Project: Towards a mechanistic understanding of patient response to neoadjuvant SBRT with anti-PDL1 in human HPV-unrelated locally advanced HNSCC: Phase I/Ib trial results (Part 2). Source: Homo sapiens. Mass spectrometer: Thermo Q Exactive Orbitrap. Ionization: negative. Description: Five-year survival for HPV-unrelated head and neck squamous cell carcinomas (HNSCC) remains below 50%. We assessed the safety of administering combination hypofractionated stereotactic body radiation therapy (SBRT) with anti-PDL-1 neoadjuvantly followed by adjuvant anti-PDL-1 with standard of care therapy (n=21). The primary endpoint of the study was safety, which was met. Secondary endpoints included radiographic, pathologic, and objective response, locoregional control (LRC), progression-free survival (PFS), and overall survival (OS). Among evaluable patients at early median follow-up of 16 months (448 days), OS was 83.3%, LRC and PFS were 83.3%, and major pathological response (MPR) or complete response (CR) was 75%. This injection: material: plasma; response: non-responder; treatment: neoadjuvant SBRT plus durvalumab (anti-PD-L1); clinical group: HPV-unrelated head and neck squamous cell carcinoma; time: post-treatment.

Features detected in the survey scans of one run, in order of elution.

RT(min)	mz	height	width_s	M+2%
1.19	187.009	7.5e4	54	-
1.19	295.807	3.2e4	54	-
1.19	288.778	1.2e4	53	-
1.19	194.056	7.2e3	42	-
1.19	101.974	6.5e3	13	-
1.19	144.044	6.2e3	6	-
1.19	172.141	5.9e3	3	-
1.19	170.081	5.7e3	12	-
1.19	180.077	5.6e3	4	-
1.19	365.003	5.6e3	6	-
1.19	158.046	4.8e3	3	-
1.20	208.960	1.4e4	35	-
1.20	142.061	5.4e3	19	-
1.20	175.958	5.0e3	4	-
1.21	167.045	7.3e3	43	-
1.21	118.927	6.0e3	10	-
1.22	84.008	8.9e4	54	-
1.22	112.003	1.4e4	53	-
1.22	121.941	7.0e3	9	-
1.22	109.014	5.9e3	16	-
1.23	155.001	3.7e4	63	-
1.23	117.029	1.7e4	39	-
1.23	131.045	1.2e4	47	-
1.23	115.002	9.8e3	15	-
1.23	197.042	9.4e3	12	-
1.23	180.041	8.7e3	45	-
1.23	83.012	6.6e3	13	-
1.23	126.038	6.5e3	4	-
1.23	222.976	6.3e3	29	-
1.23	162.055	5.1e3	5	-
1.23	147.019	4.7e3	5	-
1.24	230.012	3.9e4	5	-
1.24	232.059	2.7e4	16	-
1.24	222.955	1.1e4	42	-
1.24	191.057	8.6e3	49	-
1.24	232.975	5.3e3	4	-
1.24	190.928	5.1e3	3	-
1.24	148.014	5.0e3	4	-
1.25	100.014	6.0e3	9	-
1.26	145.014	6.6e3	6	-
1.28	109.003	2.4e4	52	-
1.28	123.030	9.8e3	49	-
1.28	144.110	8.1e3	48	-
1.28	124.998	7.8e3	40	-
1.28	176.969	6.5e3	34	-
1.28	117.044	5.0e3	4	-
1.28	172.141	4.7e3	6	-
1.29	83.000	1.3e4	55	-
1.29	162.030	9.1e3	49	-
1.29	154.025	7.6e3	45	-
1.29	218.959	5.6e3	4	-
1.29	123.007	5.1e3	6	-
1.29	106.016	5.0e3	4	-
1.29	128.009	5.0e3	7	-
1.29	204.943	4.6e3	13	-
1.29	172.105	4.3e3	5	-
1.30	196.842	1.1e5	51	-
1.30	165.041	3.2e4	18	-
1.30	141.029	3.0e4	49	-
1.30	90.932	2.5e4	37	-
1.30	150.030	2.4e4	52	-
1.30	174.991	2.3e4	54	-
1.30	176.949	1.6e4	24	-
1.30	192.927	1.5e4	8	-
1.30	126.018	1.5e4	52	-
1.30	162.933	1.4e4	28	-
1.30	106.927	1.4e4	42	-
1.30	107.925	8.5e3	35	-
1.30	204.063	7.7e3	15	-
1.30	130.013	6.7e3	46	-
1.30	171.040	6.1e3	12	-
1.30	86.006	5.6e3	4	-
1.30	151.025	5.4e3	4	-
1.30	257.925	5.2e3	7	-
1.30	146.996	5.2e3	5	-
1.30	209.067	5.1e3	5	-
1.30	135.066	4.9e3	5	-
1.30	196.061	4.4e3	7	-
1.31	108.027	5.6e3	14	-
1.31	218.006	5.0e3	9	-
1.34	187.097	3.9e4	3	-
1.34	147.044	2.3e4	15	-
1.34	115.001	9.9e3	6	-
1.34	210.925	9.4e3	48	-
1.34	166.899	9.3e3	42	-
1.34	148.918	8.9e3	38	-
1.34	144.044	6.8e3	10	-
1.34	177.041	6.1e3	16	-
1.34	232.921	5.4e3	9	-
1.34	102.932	5.2e3	2	-
1.34	138.055	5.2e3	9	-
1.34	176.983	4.1e3	6	-
1.35	264.836	7.6e3	38	-
1.35	203.056	4.3e3	6	-
1.36	72.992	7.3e4	54	-
1.36	93.008	6.0e4	52	-
1.36	94.003	2.8e4	49	-
1.36	134.060	2.1e4	6	-
1.36	131.035	1.3e4	7	-
1.36	194.923	7.7e3	35	-
1.36	154.050	7.4e3	20	-
1.36	214.072	6.3e3	10	-
1.36	126.038	6.2e3	15	-
1.36	246.038	6.2e3	4	-
1.36	109.998	6.0e3	25	-
1.36	153.054	5.9e3	4	-
1.36	167.056	5.5e3	5	-
1.36	100.014	5.0e3	4	-
1.36	148.039	4.9e3	3	-
1.36	83.995	4.6e3	4	-
1.36	135.038	4.6e3	7	-
1.37	98.011	8.3e3	31	-
1.37	207.945	4.6e3	9	-
1.38	207.077	8.3e3	11	-
1.39	144.019	5.6e3	7	-
1.40	151.025	5.5e3	14	-
1.41	190.050	1.2e4	15	-
1.41	156.040	1.1e4	42	-
1.42	139.014	1.1e4	34	-
1.42	140.985	3.4e4	49	-
1.42	118.965	2.5e4	48	-
1.42	172.957	2.1e4	38	-
1.42	196.910	1.2e4	55	-
1.42	89.924	8.4e3	43	-
1.42	171.040	6.7e3	20	-
1.42	83.012	6.2e3	12	-
1.42	196.905	5.8e3	9	-
1.42	102.932	5.7e3	8	-
1.42	218.982	5.5e3	5	-
1.42	178.948	5.4e3	13	-
1.42	131.000	3.8e3	4	-
1.43	76.986	4.6e4	39	-
1.43	103.002	4.4e4	37	-
1.43	146.922	2.2e4	33	-
1.43	132.029	2.0e4	50	-
1.43	197.807	9.3e3	18	-
1.43	118.898	8.8e3	18	-
1.43	104.010	8.7e3	36	-
1.43	195.810	8.7e3	17	-
1.43	118.028	4.7e3	8	-
1.43	83.049	4.7e3	4	-
1.43	102.063	4.5e3	5	-
1.43	137.071	4.4e3	4	-
1.44	156.920	4.8e3	6	-
1.45	148.039	5.6e3	11	-
1.45	118.927	5.4e3	5	-
1.45	146.995	5.3e3	9	-
1.45	90.922	4.2e3	7	-
1.46	115.002	8.4e3	8	-
1.46	112.026	5.6e3	32	-
1.46	138.889	5.4e3	22	-
1.46	140.001	4.8e3	4	-
1.46	218.959	4.5e3	4	-
1.47	206.861	4.1e4	42	-
1.47	88.987	3.1e4	41	-
1.47	115.014	2.6e4	54	-
1.47	161.893	1.9e4	55	-
1.47	153.029	1.2e4	51	-
1.47	123.038	7.7e3	30	-
1.47	205.072	7.6e3	44	-
1.47	142.040	6.1e3	34	-
1.47	171.076	5.8e3	13	-
1.47	111.038	5.2e3	10	-
1.47	118.931	5.1e3	3	-
1.47	180.077	4.8e3	6	-
1.48	163.839	1.3e4	21	-
1.48	207.926	1.3e4	27	-
1.48	142.025	1.1e4	40	-
1.48	344.999	9.1e3	12	-
1.48	257.925	5.9e3	10	-
1.48	391.021	4.7e3	9	-
1.50	195.065	7.7e3	4	-
1.51	130.094	6.1e3	11	-
1.51	171.001	4.9e3	4	-
1.53	159.101	2.7e4	10	-
1.53	115.001	8.1e3	12	-
1.53	116.070	6.3e3	16	-
1.53	139.075	5.6e3	5	-
1.53	212.978	5.0e3	5	-
1.54	129.018	7.1e3	15	-
1.54	232.921	5.9e3	7	-
1.54	219.175	4.2e3	9	-
1.55	126.935	5.2e3	4	-
1.55	117.044	5.1e3	9	-
1.56	174.889	2.6e4	41	-
1.56	243.909	1.2e4	30	-
1.56	165.836	1.0e4	22	-
1.56	213.185	9.2e3	51	-
1.56	118.013	9.2e3	44	-
1.56	325.818	6.7e3	37	-
1.56	199.061	6.6e3	6	-
1.56	174.055	6.3e3	10	-
1.56	153.091	4.3e3	8	-
1.57	142.899	6.2e4	48	-
1.57	114.029	1.1e4	50	-
1.57	154.946	7.4e3	41	-
1.57	172.141	7.0e3	18	-
1.57	348.998	6.9e3	10	-
1.57	105.029	6.1e3	33	-
1.57	147.920	5.5e3	14	-
1.58	188.985	5.3e4	6	-
1.58	138.030	3.0e4	52	-
1.58	216.033	1.1e4	6	-
1.58	144.040	7.4e3	40	-
1.58	224.938	6.6e3	22	-
1.58	121.941	6.3e3	25	-
1.58	109.014	5.7e3	12	-
1.58	134.071	4.9e3	10	-
1.58	222.976	4.5e3	4	-
1.58	157.024	4.3e3	3	-
1.59	134.024	4.9e3	5	-
1.60	241.217	9.5e3	50	-
1.61	119.946	9.6e3	20	-
1.61	116.034	6.1e4	48	-
1.61	192.964	7.6e3	15	-
1.61	118.898	6.7e3	4	-
1.61	76.957	6.6e3	15	-
1.61	102.063	5.1e3	12	-
1.61	146.995	4.6e3	7	-
1.61	102.026	4.6e3	4	-
1.62	266.834	6.7e3	36	-
1.62	190.928	5.8e3	13	-
1.62	111.038	4.7e3	8	-
1.63	121.998	9.2e3	7	-
1.63	107.995	6.9e3	6	-
1.63	123.008	6.6e3	13	-
1.63	164.010	5.2e3	6	-
1.63	176.983	4.9e3	10	-
1.63	138.055	4.7e3	4	-
1.64	237.076	1.7e4	4	-
1.64	186.113	1.3e4	5	-
1.64	76.002	1.3e4	53	-
1.65	146.965	1.1e4	10	-
1.65	129.017	7.1e3	5	-
1.65	75.027	5.9e3	19	-
1.65	154.086	5.7e3	6	-
1.67	136.931	1.4e4	28	-
1.67	143.034	5.3e3	3	-
1.67	298.807	7.4e4	57	-
1.67	128.958	7.1e4	7	-
1.67	88.002	5.4e4	45	-
1.67	73.039	4.2e4	40	-
1.67	90.018	4.2e4	37	-
1.67	142.974	3.0e4	8	-
1.67	73.015	2.6e4	42	-
1.67	155.045	2.5e4	51	-
1.67	156.990	2.5e4	13	-
1.67	207.941	2.2e4	39	-
1.67	116.053	1.9e4	40	-
1.67	299.802	1.8e4	53	-
1.67	100.963	1.4e4	6	-
1.67	94.970	1.2e4	21	-
1.67	116.078	9.6e3	37	-
1.67	214.948	8.9e3	7	-
1.67	130.956	6.8e3	4	-
1.67	270.975	6.4e3	6	-
1.67	140.001	6.1e3	11	-
1.67	151.014	5.3e3	11	-
1.67	234.923	4.9e3	3	-
1.68	160.976	5.8e4	28	-
1.68	309.823	1.6e4	50	-
1.68	200.836	1.0e4	24	-
1.68	66.016	7.4e3	47	-
1.68	240.981	6.9e3	5	-
1.68	127.995	5.7e3	7	-
1.68	109.998	5.2e3	5	-
1.68	118.931	4.9e3	4	-
1.68	150.888	4.8e3	2	-
1.70	146.960	1.2e5	27	-
1.70	256.959	1.5e4	7	-
1.70	189.974	1.4e4	13	-
1.70	218.006	7.9e3	16	-
1.70	116.042	6.8e3	35	-
1.70	151.025	5.3e3	4	-
1.71	100.003	6.9e4	56	-
1.71	114.018	6.7e4	60	-
1.71	137.034	5.1e4	53	-
1.71	193.910	5.1e4	46	-
1.71	102.018	5.0e4	46	-
1.71	129.029	4.0e4	49	-
1.71	85.039	2.5e4	5	-
1.71	193.926	2.3e4	32	-
1.71	127.013	2.3e4	60	-
1.71	270.812	2.2e4	56	-
1.71	169.061	1.9e4	54	-
1.71	96.019	1.8e4	54	-
1.71	242.943	1.8e4	6	-
1.71	157.011	1.8e4	10	-
1.71	180.972	1.6e4	6	-
1.71	313.826	1.6e4	53	-
1.71	99.924	1.6e4	49	-
1.71	227.916	1.5e4	43	-
1.71	175.958	1.4e4	5	-
1.71	178.942	1.4e4	24	-
1.71	128.045	1.3e4	42	-
1.71	166.923	1.2e4	4	-
1.71	128.003	1.2e4	11	-
1.71	159.978	1.1e4	4	-
1.71	208.939	9.5e3	35	-
1.71	106.013	8.7e3	35	-
1.71	148.948	8.5e3	13	-
1.71	139.039	7.6e3	14	-
1.72	122.035	1.3e5	54	-
1.72	107.024	1.2e5	52	-
1.72	72.008	1.1e5	59	-
1.72	125.034	1.0e5	50	-
1.72	108.019	8.6e4	53	-
1.72	100.039	7.2e4	33	-
1.72	87.018	6.3e4	47	-
1.72	101.034	5.8e4	48	-
1.72	98.034	5.3e4	53	-
1.72	134.046	4.7e4	2	-
1.72	183.926	4.7e4	43	-
1.72	152.045	4.1e4	46	-
1.72	115.919	3.8e4	22	-
1.72	130.086	3.1e4	2	-
1.72	110.023	2.9e4	59	-
1.72	166.061	2.8e4	48	-
1.72	143.045	2.3e4	53	-
1.72	100.022	1.9e4	22	-
1.72	113.988	1.9e4	5	-
1.72	144.922	1.4e4	5	-
1.72	96.044	1.3e4	19	-
1.72	110.035	1.7e5	38	-
1.72	136.050	1.5e5	46	-
1.72	241.119	1.4e5	2	-
1.72	261.088	1.4e5	1	-
1.72	238.106	8.8e4	2	-
1.72	131.070	7.1e4	2	-
1.72	140.045	6.8e4	43	-
1.72	185.081	6.2e4	5	-
1.72	186.113	5.5e4	2	-
1.72	164.071	5.3e4	2	-
1.72	65.997	4.6e4	52	-
1.72	139.050	4.2e4	32	-
1.72	112.039	3.3e4	33	-
1.72	144.044	3.3e4	4	-
1.72	164.045	3.3e4	54	-
1.72	183.066	3.1e4	2	-
1.72	229.108	3.1e4	5	-
1.72	119.024	3.0e4	56	-
1.72	215.092	2.6e4	3	-
1.72	217.107	2.6e4	3	-
1.72	184.097	2.3e4	2	-
1.72	141.054	2.1e4	12	-
1.72	84.019	1.9e4	52	-
1.72	135.019	1.9e4	52	-
1.72	231.937	1.7e4	3	-
1.72	213.076	1.4e4	1	-
1.73	137.023	1.5e5	1	-
1.73	255.135	1.5e5	1	-
1.73	204.066	1.2e5	2	-
1.73	277.083	1.2e5	1	-
1.73	504.154	1.1e5	1	-
1.73	246.075	1.1e5	2	-
1.73	314.084	8.9e4	1	-
1.73	142.065	7.4e4	2	-
1.73	130.065	5.6e4	1	-
1.73	264.092	5.3e4	1	-
1.73	165.018	4.7e4	1	-
1.73	160.934	3.1e4	3	-
1.73	198.113	2.4e4	3	-
1.73	259.119	1.6e4	2	-
1.74	193.122	1.7e5	2	-
1.74	200.038	1.6e5	1	-
1.74	143.070	1.5e5	5	-
1.74	739.318	1.3e5	1	-
1.74	174.055	1.1e5	2	-
1.74	232.059	1.1e5	1	-
1.74	213.113	9.8e4	3	-
1.74	405.132	9.2e4	1	-
1.74	225.113	8.5e4	2	-
1.74	255.087	5.9e4	2	-
1.74	71.011	5.6e4	3	-
1.74	401.145	5.5e4	2	-
1.74	175.097	5.4e4	1	-
1.74	239.092	4.2e4	2	-
1.74	125.096	2.6e4	2	-
1.74	100.932	2.2e4	3	-
1.74	67.029	1.8e4	10	-
1.74	188.951	1.8e5	1	-
1.74	262.620	1.2e5	1	-
1.74	190.948	1.2e5	1	-
1.74	558.100	1.1e5	1	-
1.74	539.249	8.9e4	1	-
1.74	311.666	7.1e4	1	-
1.74	287.612	6.7e4	1	-
1.74	79.954	3.8e4	4	-
1.74	451.159	3.5e4	2	-
1.74	248.973	2.9e4	6	-
1.74	273.134	2.8e4	2	-
1.74	302.660	2.5e4	1	-
1.74	167.070	1.5e4	2	-
1.75	288.620	1.7e5	1	-
1.75	257.139	1.5e5	2	-
1.75	158.118	1.2e5	1	-
1.75	179.107	1.2e5	1	-
1.75	541.265	1.1e5	2	-
1.75	258.171	7.3e4	2	-
1.75	189.112	7.2e4	3	-
